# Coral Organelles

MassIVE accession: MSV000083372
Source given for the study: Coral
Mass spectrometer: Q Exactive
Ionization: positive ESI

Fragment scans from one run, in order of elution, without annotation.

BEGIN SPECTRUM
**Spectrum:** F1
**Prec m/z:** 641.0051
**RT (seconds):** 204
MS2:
602.0259=1000|156.1032=281|267.1753=153|195.1142=149|622.0275=147
128.0727=137|159.0596=102|603.0045=102|112.0802=83|162.0914=81
241.1557=80|425.9013=75|562.9778=72|636.4286=71
END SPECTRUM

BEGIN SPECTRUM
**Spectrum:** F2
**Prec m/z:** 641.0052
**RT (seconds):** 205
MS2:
602.0206=1000|156.1008=312|603.0240=215|582.0206=190|204.1335=115
628.6003=107|138.0950=102|518.0084=96|583.7446=91|193.0954=90
267.1807=90|533.8093=79|237.1499=77|476.3061=77
END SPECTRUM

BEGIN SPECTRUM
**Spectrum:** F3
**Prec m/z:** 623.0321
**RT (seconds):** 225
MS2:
540.0053=1000|623.0318=914|477.9886=346|558.0165=323|475.9914=221
393.9697=202|455.9868=192|413.9774=159|415.9716=125|331.9529=120
541.0066=108|351.9599=90|289.9422=78|457.9825=75
END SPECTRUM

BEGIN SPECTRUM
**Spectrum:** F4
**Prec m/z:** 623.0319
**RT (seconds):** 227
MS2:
540.0057=1000|623.0328=915|477.9890=403|558.0159=341|475.9929=208
393.9695=206|455.9867=187|413.9762=144|415.9704=132|331.9520=117
541.0068=105|351.9590=99|289.9413=69|457.9817=56
END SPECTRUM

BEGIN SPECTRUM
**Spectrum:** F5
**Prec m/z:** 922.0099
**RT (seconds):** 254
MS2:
922.0179=1000|698.7050=42|661.0087=41|219.1172=37|904.7922=37
506.3246=36|919.5922=36|301.1423=35|788.4986=35|919.9922=35
818.6472=34|160.0668=32|874.1060=32|919.3041=32
END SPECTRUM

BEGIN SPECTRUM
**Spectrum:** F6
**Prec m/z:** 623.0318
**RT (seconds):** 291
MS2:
540.0052=1000|623.0322=980|477.9889=424|558.0174=367|475.9935=271
393.9693=244|455.9877=204|415.9736=151|413.9749=148|541.0108=132
331.9514=114|351.9593=93|457.9818=73|395.9648=52
END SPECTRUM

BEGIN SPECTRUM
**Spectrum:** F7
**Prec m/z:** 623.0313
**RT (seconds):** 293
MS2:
540.0070=1000|623.0328=962|477.9895=418|558.0165=320|393.9693=231
475.9927=231|455.9862=189|541.0057=159|415.9712=143|413.9764=139
331.9544=92|351.9601=76|289.9423=70|457.9805=67
END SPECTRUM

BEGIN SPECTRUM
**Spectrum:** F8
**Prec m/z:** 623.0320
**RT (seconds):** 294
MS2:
623.0325=1000|540.0059=995|477.9880=413|558.0167=294|455.9861=220
393.9687=214|475.9917=210|415.9722=150|413.9777=140|331.9540=125
541.0107=103|457.9847=68|289.9440=66|351.9583=62
END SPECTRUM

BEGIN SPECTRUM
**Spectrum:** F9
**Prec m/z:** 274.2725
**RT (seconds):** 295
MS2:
274.2738=1000|256.2640=480|230.2481=100|257.2677=82|106.0848=71
127.0096=48|97.9926=43|228.2217=40|100.1122=37|162.9856=36
211.9801=36|96.0894=33|147.0483=33
END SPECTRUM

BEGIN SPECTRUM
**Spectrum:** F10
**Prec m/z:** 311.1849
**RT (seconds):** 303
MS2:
209.1159=1000|153.0554=180|237.1151=166|191.1083=128|181.0530=125
154.0585=83|210.1189=80|153.0139=55|151.1141=48|211.9298=47
109.0971=45|109.0260=44|193.0950=43|137.0616=41
END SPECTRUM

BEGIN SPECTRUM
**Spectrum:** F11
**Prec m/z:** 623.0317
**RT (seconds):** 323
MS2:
540.0053=1000|623.0312=919|477.9891=395|558.0165=355|475.9931=237
393.9694=231|455.9871=202|413.9759=160|415.9722=124|331.9529=120
541.0089=113|351.9592=90|289.9416=74|457.9836=53
END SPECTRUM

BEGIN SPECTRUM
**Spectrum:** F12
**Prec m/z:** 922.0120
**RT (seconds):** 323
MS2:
922.0144=1000|341.1314=182|190.9530=180|359.1406=118|323.1150=79
213.9675=67|311.1281=32|677.9689=29|208.9658=28|509.3152=26
195.9556=25|377.1432=25|313.1187=22|491.3078=22
END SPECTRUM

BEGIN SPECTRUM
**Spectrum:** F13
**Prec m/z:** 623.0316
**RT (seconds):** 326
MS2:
540.0051=1000|623.0314=961|477.9890=389|558.0159=351|475.9926=247
393.9703=217|455.9879=215|413.9751=138|415.9718=121|541.0088=109
331.9533=107|351.9603=76|289.9403=64|457.9822=64
END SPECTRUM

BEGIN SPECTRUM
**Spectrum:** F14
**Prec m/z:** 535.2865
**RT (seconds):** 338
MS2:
535.2924=1000|376.3245=587|394.3373=293|378.3366=99|377.3092=73
191.0189=64|388.8995=63|323.1734=58|128.9517=55|289.1219=54
239.1550=52|300.8875=52|148.1179=52|186.9265=49
END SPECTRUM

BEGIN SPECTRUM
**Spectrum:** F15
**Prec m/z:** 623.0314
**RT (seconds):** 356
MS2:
623.0318=1000|540.0046=981|477.9880=473|558.0172=330|475.9929=269
393.9702=268|455.9874=199|415.9706=176|413.9761=161|541.0054=127
331.9537=115|289.9427=95|457.9840=91|351.9595=86
END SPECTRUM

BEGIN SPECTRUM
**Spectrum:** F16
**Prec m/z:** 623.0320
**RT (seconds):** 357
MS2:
540.0067=1000|623.0319=873|477.9885=395|558.0156=324|393.9696=256
475.9909=244|455.9860=218|415.9706=152|413.9756=143|331.9518=127
541.0088=102|457.9846=91|351.9595=91|289.9426=79
END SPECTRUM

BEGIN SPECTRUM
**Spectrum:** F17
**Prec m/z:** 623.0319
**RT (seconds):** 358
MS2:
540.0049=1000|623.0325=955|477.9884=394|558.0162=361|393.9696=275
475.9925=243|455.9863=180|413.9757=147|415.9725=138|351.9594=114
331.9529=104|541.0095=102|289.9432=93|457.9828=86
END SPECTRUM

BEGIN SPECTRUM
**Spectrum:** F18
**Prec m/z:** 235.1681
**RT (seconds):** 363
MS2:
179.1053=1000|235.1677=781|180.1100=134|219.1363=116|161.1301=87
175.1477=73|221.1423=56|123.0421=50|163.0836=50
END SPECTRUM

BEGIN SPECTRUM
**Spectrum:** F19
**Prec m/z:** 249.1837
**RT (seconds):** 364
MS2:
193.1216=1000|249.1861=406|194.1244=338|137.0616=167|124.0838=64
195.1259=64|209.2109=64|166.9446=57|232.2018=57|135.0855=51
119.0457=50|148.0870=50|201.2094=49|206.0960=48
END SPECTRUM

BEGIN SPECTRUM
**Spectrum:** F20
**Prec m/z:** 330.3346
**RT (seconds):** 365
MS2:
330.3363=1000|312.3256=324|106.0869=107|102.0945=68|129.0715=57
130.0888=48|272.1564=42|311.1755=42|313.3245=42|144.0836=40
199.0997=39
END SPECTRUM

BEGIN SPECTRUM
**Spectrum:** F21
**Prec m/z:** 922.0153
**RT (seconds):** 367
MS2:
922.0098=1000|339.1579=177|341.1498=67|487.2245=66|129.0761=62
115.9639=57|627.3482=57|117.0389=56|644.0190=52|140.0687=51
655.3176=51|805.2673=50|428.8693=48|717.1698=48
END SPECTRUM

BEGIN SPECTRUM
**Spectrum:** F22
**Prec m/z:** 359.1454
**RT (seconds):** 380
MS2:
359.1459=1000|303.0804=192|149.0238=77|304.0936=37|105.0325=35
150.0290=25|109.1000=20|297.0714=20|108.0890=16|292.8927=15
316.2462=14|152.1286=14|164.0359=14|256.9674=14
END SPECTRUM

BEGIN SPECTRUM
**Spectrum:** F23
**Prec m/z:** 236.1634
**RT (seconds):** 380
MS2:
151.0635=1000|166.0856=351|134.0602=131|152.0651=123|150.0553=68
179.0743=42
END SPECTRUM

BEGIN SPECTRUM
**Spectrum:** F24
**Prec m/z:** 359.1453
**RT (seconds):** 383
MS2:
359.1449=1000|303.0826=200|149.0219=160|301.1364=56|304.0848=37
245.0758=34|275.1511=30|151.0254=18|150.0253=18|163.0873=14
105.0326=14|191.0522=12|148.9779=10|152.1499=10
END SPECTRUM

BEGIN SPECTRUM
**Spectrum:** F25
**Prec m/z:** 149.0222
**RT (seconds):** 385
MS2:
149.0229=1000|121.0306=833|122.0274=89|110.0838=50
END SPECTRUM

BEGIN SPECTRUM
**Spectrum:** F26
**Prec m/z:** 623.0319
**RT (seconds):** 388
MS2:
540.0040=1000|623.0298=836|477.9863=406|558.0153=327|393.9673=262
475.9924=233|455.9847=192|415.9707=180|413.9720=178|331.9534=122
541.0049=101|351.9583=89|457.9814=66|289.9401=66
END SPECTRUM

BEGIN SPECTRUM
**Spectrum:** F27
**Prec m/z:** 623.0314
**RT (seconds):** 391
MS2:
540.0060=1000|623.0323=864|477.9887=390|558.0165=300|475.9926=256
393.9709=242|455.9860=214|413.9773=149|415.9715=146|331.9525=117
541.0078=103|351.9583=101|457.9821=76|289.9418=66
END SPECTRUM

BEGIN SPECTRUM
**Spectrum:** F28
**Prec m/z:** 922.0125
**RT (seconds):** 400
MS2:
922.0096=1000|301.1336=174|427.2066=71|172.1088=63|308.2174=61
220.1684=53|789.9710=51|486.3338=50|863.4628=45|710.3380=43
800.2690=42
END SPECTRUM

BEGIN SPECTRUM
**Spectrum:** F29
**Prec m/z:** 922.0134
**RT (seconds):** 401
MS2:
922.0167=1000|301.1393=124|161.0588=68|831.3964=62|302.1375=59
342.7605=57|205.0302=56|524.6200=54|622.0384=51|285.2347=47
264.8232=47|495.7930=45|644.0217=45|308.2065=44
END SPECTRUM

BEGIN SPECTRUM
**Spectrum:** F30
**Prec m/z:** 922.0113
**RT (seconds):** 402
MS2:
922.0156=1000|301.1349=363|789.9760=87|519.1417=58|388.1043=57
135.0688=54|504.1625=54|248.9950=45|331.0104=45|304.1451=44
310.2041=44|609.1556=44|482.9955=43|611.3442=43
END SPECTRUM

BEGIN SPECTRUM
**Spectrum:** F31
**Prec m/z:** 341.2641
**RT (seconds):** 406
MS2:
341.2618=1000|149.0196=101|263.1024=73|299.0501=59|300.1626=58
133.1012=57
END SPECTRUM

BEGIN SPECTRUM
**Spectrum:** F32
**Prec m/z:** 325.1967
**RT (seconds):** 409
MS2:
325.1951=1000|186.2117=117|195.0816=69|269.1259=64|123.1217=47
204.8627=47|121.0702=45|175.1494=42|226.2545=42|107.0500=39
249.1774=39|236.1129=38
END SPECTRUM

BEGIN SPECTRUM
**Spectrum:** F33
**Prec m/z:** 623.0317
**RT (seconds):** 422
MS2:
623.0320=1000|540.0066=991|477.9902=383|558.0172=303|393.9713=277
475.9942=209|455.9856=206|415.9708=169|413.9751=160|331.9512=151
541.0074=130|351.9589=111|289.9403=86|457.9807=75
END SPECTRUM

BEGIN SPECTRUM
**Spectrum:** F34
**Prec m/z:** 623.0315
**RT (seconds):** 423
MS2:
540.0057=1000|623.0334=874|477.9888=370|558.0151=365|393.9692=195
455.9850=190|475.9928=188|415.9725=143|413.9774=128|331.9528=125
541.0056=115|351.9586=94|457.9832=61|269.9385=60
END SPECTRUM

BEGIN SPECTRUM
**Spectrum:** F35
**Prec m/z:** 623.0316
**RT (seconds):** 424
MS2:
540.0058=1000|623.0319=822|558.0144=430|477.9887=421|475.9910=230
393.9694=227|455.9866=206|415.9725=146|413.9767=145|331.9543=142
541.0068=113|351.9581=107|289.9428=76|478.9940=74
END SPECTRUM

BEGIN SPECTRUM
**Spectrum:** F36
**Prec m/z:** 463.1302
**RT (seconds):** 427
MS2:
225.0430=1000|299.0580=601|223.0619=381|226.0448=232|300.0559=214
149.0402=185|225.0107=124|283.0311=124|281.0483=114|224.0611=106
226.0226=105|207.0258=99|227.0385=88|355.0742=88
END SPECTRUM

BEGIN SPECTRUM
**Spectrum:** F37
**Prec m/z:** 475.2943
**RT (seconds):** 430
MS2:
307.1084=1000|251.0448=683|363.1697=438|364.1674=125|252.0472=110
308.1040=53|419.2233=44
END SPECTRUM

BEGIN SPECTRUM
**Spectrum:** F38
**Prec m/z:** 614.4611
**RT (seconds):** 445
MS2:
614.4567=1000|207.1161=85|379.2304=70|109.1002=67|110.1124=67
210.1011=54|220.1250=49|247.1100=49|151.9911=48|280.0668=48
189.0520=46|275.1763=44|201.0654=44|437.1797=43
END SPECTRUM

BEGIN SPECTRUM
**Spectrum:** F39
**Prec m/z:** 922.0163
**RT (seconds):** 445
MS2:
922.0091=1000|140.9857=72|677.9907=68|305.2437=57|735.0693=54
396.2364=52|267.1258=51|184.0765=47|280.1244=45
END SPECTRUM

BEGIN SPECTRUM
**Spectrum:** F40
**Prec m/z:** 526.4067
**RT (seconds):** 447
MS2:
526.4069=1000|217.1043=16|218.1019=13|199.1359=12|181.0796=12
208.1208=12|195.0023=11|104.1093=10|182.9764=10|272.0878=10
465.3591=10|188.1537=10|267.1142=10|300.8425=10
END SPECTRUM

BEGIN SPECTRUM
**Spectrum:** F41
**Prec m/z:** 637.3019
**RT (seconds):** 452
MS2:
581.2421=1000|337.0273=653|393.0901=619|525.1868=605|582.2550=254
147.1149=241|637.3087=204|526.1855=200|239.0460=171|469.1165=117
394.0871=113|470.1274=78|240.0549=66|148.1221=62
END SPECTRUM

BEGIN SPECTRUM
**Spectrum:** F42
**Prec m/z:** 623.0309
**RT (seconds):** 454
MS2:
540.0058=1000|623.0338=879|477.9892=419|558.0176=346|393.9694=241
475.9931=206|455.9868=206|413.9748=184|415.9705=153|331.9510=153
541.0063=122|289.9419=90|351.9590=86|353.9576=74
END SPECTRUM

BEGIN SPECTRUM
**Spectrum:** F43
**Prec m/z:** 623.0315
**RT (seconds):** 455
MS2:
540.0052=1000|623.0334=786|558.0157=371|477.9888=368|475.9943=264
393.9697=244|455.9869=231|415.9715=153|413.9749=136|331.9519=119
351.9589=86|541.0082=86|289.9434=81|457.9819=76
END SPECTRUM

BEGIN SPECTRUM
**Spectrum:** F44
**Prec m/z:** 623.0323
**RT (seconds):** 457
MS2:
540.0050=1000|623.0322=798|477.9887=423|558.0156=371|393.9687=296
475.9924=259|455.9864=216|413.9757=161|331.9523=150|415.9695=141
541.0096=115|351.9603=85|289.9415=84|457.9812=80
END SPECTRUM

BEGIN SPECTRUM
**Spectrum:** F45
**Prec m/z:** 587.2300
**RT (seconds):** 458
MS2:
587.2245=1000|483.2190=283|543.2432=229|511.2056=224|558.0184=178
500.2111=140|496.1878=138|527.2215=120|544.2492=117|484.2265=106
585.3795=96|485.2179=89|487.2166=77|513.2081=75
END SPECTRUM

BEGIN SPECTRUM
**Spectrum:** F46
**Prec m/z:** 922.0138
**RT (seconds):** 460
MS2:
922.0188=1000|353.2665=148|301.1580=95|301.2152=64|531.3331=58
338.1035=57|352.7811=57|591.5011=57|184.0784=54|695.0714=54
354.7294=51|555.2180=50|313.1996=49|282.8914=47
END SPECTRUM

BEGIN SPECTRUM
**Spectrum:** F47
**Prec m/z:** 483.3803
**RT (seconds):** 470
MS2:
483.3810=1000|481.3516=160|99.0783=78|184.0632=64|439.3486=56
175.1440=55|187.1553=53|221.1446=51|148.9688=50|141.0778=50
400.7466=50
END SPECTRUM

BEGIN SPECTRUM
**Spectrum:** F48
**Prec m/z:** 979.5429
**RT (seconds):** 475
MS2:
979.5403=1000|677.3040=162|705.3447=131|706.3411=65|678.3190=57
405.1337=52|817.4760=37|331.2240=35|333.2347=27|679.3317=25
706.2920=25|359.2543=24|129.0542=23|543.2591=19
END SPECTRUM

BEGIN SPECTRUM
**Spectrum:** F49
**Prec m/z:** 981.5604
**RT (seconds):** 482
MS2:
979.5261=1000|679.3225=933|347.0891=407|680.3165=393|979.4618=387
706.3419=373|677.3156=363|705.3584=273|333.2572=207|226.9520=197
178.0561=193|195.1667=193|384.7454=193|820.4901=190
END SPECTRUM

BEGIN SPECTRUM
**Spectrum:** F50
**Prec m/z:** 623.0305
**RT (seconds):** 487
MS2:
540.0038=1000|623.0303=845|477.9875=389|558.0155=360|475.9915=252
393.9690=238|455.9875=207|413.9770=166|415.9710=137|541.0040=126
351.9568=116|331.9539=107|457.9861=81|289.9418=77
END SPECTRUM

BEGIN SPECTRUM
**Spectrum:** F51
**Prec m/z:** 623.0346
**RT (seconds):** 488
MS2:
540.0039=1000|623.0299=919|477.9879=437|558.0153=344|393.9675=256
475.9929=227|455.9858=213|413.9740=179|331.9506=165|415.9711=154
541.0048=139|351.9564=102|289.9438=62|269.9346=59
END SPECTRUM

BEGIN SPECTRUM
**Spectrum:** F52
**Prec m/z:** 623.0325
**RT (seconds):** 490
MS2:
540.0047=1000|623.0309=836|477.9885=430|393.9705=303|558.0184=292
455.9864=200|331.9525=196|475.9955=188|413.9748=166|415.9710=166
351.9597=119|541.0110=117|289.9418=100|457.9815=74
END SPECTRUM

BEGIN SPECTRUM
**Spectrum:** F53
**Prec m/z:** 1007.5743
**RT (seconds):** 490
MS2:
1007.5733=1000|705.3447=160|731.3602=85|360.2613=84|347.0933=64
333.2430=49|209.1165=49|259.2114=44|342.7742=40|259.1610=37
732.3850=36|706.3483=35|269.1312=33|159.1165=33
END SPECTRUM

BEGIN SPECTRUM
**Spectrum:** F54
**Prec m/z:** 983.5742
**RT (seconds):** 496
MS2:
983.5693=1000|705.3499=132|681.3464=86|821.5151=76|135.1151=74
981.5549=73|706.3577=71|682.3505=47|335.2570=46|590.8955=39
134.1054=38|101.0280=38|153.1010=37|546.6215=36
END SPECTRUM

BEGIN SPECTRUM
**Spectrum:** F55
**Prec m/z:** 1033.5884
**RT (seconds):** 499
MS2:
1033.5868=1000|731.3668=142|732.3610=97|705.3450=87|872.5376=38
359.2550=37|386.2739=34|385.2761=34|733.3624=34|211.1463=32
871.5456=31|706.3553=30|201.1643=28|360.2573=25
END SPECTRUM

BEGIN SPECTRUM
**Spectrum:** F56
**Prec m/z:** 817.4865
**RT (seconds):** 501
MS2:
817.4865=1000|515.2618=269|543.2939=230|516.2643=85|544.2941=69
243.0824=49|517.2648=23
END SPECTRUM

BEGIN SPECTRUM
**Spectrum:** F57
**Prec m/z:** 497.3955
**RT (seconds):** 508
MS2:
497.3948=1000|495.3766=70|275.1017=57|251.0535=47|175.1170=46
258.0191=43|176.1467=40|165.1299=38|175.0603=38|191.1759=38
168.9062=38|190.0515=37|330.8255=34|185.0851=33
END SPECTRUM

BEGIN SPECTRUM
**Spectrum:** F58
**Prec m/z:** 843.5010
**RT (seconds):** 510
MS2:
843.5034=1000|515.2555=426|569.3065=205|516.2603=140|243.0844=115
570.3100=55|184.0726=51|517.2661=36|197.0432=33|571.3238=30
105.0694=27|142.0739=26|212.1170=22|547.3188=22
END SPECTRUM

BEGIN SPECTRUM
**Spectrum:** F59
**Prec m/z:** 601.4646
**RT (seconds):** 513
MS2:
601.4650=1000|262.2475=45|409.3445=43|149.0253=39|304.0922=39
205.0406=38|599.4520=38|139.1485=36|303.0754=34|441.1383=33
210.0148=31|209.1612=28|267.0747=28|474.1065=28
END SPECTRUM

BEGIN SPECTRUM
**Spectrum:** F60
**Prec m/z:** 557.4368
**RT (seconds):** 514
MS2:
557.4318=1000|190.9000=83|555.4219=75|267.1865=69|255.0899=60
140.0715=57|360.2097=54|184.8831=53|177.0890=52|217.1803=49
104.9288=46|198.1162=46
END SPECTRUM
